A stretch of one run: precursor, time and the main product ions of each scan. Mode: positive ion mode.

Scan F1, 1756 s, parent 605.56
|m/z|intensidade|
|:-:|:-:|
|605.87|7|
|595.97|31|
|594.91|100|
|582.29|8|
|576.93|8|
|549.77|17|
|549.16|30|
|493.59|53|
|483.80|11|
|483.12|14|
|437.02|5|
|426.07|7|
|425.43|21|
|418.76|38|
|418.02|26|
|409.98|6|
|380.69|13|
|370.40|18|
|361.70|25|
|352.58|12|
|297.72|6|
|250.44|11|

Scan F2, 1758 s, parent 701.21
|m/z|intensidade|
|:-:|:-:|
|701.17|4|
|619.14|6|
|589.02|100|
|588.05|34|
|571.64|13|
|477.00|44|
|476.00|11|
|472.97|7|
|328.90|14|
|237.65|5|
|236.90|12|

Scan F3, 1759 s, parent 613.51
|m/z|intensidade|
|:-:|:-:|
|611.03|42|
|609.51|10|
|592.61|9|
|580.34|10|
|575.97|7|
|574.82|82|
|498.96|91|
|497.90|10|
|496.74|6|
|464.70|13|
|462.85|85|
|445.00|15|
|437.01|9|
|419.01|8|
|387.77|7|
|386.85|100|
|357.85|50|
|357.03|20|
|287.89|12|
|285.72|23|
|202.57|36|

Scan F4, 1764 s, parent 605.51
|m/z|intensidade|
|:-:|:-:|
|596.04|16|
|595.04|100|
|549.36|38|
|493.20|91|
|482.67|11|
|463.24|10|
|447.02|6|
|425.61|10|
|418.12|13|
|410.02|20|
|369.67|14|
|306.37|11|
|250.19|17|
|222.76|20|

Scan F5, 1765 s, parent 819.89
|m/z|intensidade|
|:-:|:-:|
|805.02|21|
|785.30|23|
|688.11|100|
|683.45|12|
|631.48|18|
|476.19|12|
|429.37|16|
|355.55|11|

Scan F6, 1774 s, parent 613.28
|m/z|intensidade|
|:-:|:-:|
|576.09|18|
|575.14|100|
|567.17|17|
|523.42|13|
|498.71|35|
|495.85|10|
|478.70|10|
|471.67|7|
|462.82|81|
|461.93|12|
|450.17|8|
|420.30|6|
|418.80|14|
|417.90|20|
|400.96|9|
|386.62|23|
|368.75|17|
|361.78|7|
|321.43|11|
|311.00|16|
|305.92|12|
|249.97|8|

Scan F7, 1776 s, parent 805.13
|m/z|intensidade|
|:-:|:-:|
|773.97|6|
|731.29|5|
|730.49|4|
|608.72|4|
|475.67|10|
|414.06|58|
|413.13|100|

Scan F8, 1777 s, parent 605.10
|m/z|intensidade|
|:-:|:-:|
|594.98|100|
|549.00|56|
|495.45|11|
|493.07|43|
|482.70|6|
|464.14|9|
|417.95|17|
|414.24|10|
|409.94|16|
|362.25|30|
|306.63|20|

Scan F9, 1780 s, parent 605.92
|m/z|intensidade|
|:-:|:-:|
|596.18|42|
|595.02|100|
|576.65|10|
|550.12|7|
|549.27|32|
|514.39|9|
|513.14|4|
|493.22|40|
|484.63|5|
|483.81|4|
|482.55|19|
|425.60|4|
|418.38|14|
|409.87|9|
|370.49|7|
|362.92|18|
|359.49|8|
|353.82|8|
|313.73|9|
|306.99|8|
|278.81|12|

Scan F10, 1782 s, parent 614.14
|m/z|intensidade|
|:-:|:-:|
|610.98|20|
|603.08|12|
|576.00|31|
|575.08|67|
|569.10|91|
|499.93|17|
|498.89|44|
|463.86|11|
|462.83|100|
|457.02|19|
|436.82|18|
|417.97|84|
|388.43|17|
|386.13|23|
|361.78|10|
|349.68|12|
|344.80|19|
|335.86|23|
|314.85|17|
|278.73|20|
|202.63|16|
|193.58|20|

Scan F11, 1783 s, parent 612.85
|m/z|intensidade|
|:-:|:-:|
|591.46|20|
|574.95|66|
|572.86|20|
|565.96|24|
|522.99|33|
|498.75|100|
|480.62|29|
|466.72|19|
|462.86|65|
|461.92|52|
|437.01|19|
|418.05|34|
|368.27|31|
|356.72|69|
|349.60|28|
|323.83|19|
|300.47|22|
|299.72|24|
|281.05|21|
|238.65|30|
|222.61|22|
|202.49|30|

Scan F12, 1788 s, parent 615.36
|m/z|intensidade|
|:-:|:-:|
|610.82|6|
|605.81|8|
|583.57|12|
|576.00|8|
|570.96|62|
|569.92|24|
|569.04|100|
|503.31|9|
|458.84|32|
|457.83|34|
|456.98|41|
|406.33|20|
|392.07|7|
|390.96|21|
|386.94|6|
|378.42|16|
|371.67|18|
|356.69|11|
|346.62|9|
|345.93|15|
|327.10|12|
|260.15|8|

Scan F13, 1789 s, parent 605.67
|m/z|intensidade|
|:-:|:-:|
|596.12|35|
|595.04|100|
|549.40|46|
|493.25|53|
|483.94|8|
|482.86|29|
|437.18|15|
|425.51|9|
|418.77|5|
|418.10|10|
|417.12|10|
|410.34|14|
|370.08|7|
|362.49|11|
|353.87|5|
|352.08|5|
|307.23|5|
|306.61|9|
|305.98|6|
|278.51|4|
|250.15|5|

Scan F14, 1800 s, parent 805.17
|m/z|intensidade|
|:-:|:-:|
|774.31|7|
|757.75|7|
|731.20|15|
|590.96|7|
|414.08|87|
|413.09|100|
|412.45|10|
|300.98|7|

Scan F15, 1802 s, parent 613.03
|m/z|intensidade|
|:-:|:-:|
|608.89|29|
|591.20|58|
|586.51|22|
|575.10|84|
|573.22|39|
|528.32|24|
|498.82|50|
|498.07|100|
|496.72|35|
|462.89|95|
|461.11|49|
|433.14|22|
|417.66|28|
|390.77|28|
|386.06|41|
|356.82|27|
|342.38|22|
|341.15|22|
|313.42|31|
|305.92|74|
|193.69|47|
|184.19|39|

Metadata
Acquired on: LCQ Advantage
Run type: medium control
Treatment: taurolithocholic acid (TLCA)
Study: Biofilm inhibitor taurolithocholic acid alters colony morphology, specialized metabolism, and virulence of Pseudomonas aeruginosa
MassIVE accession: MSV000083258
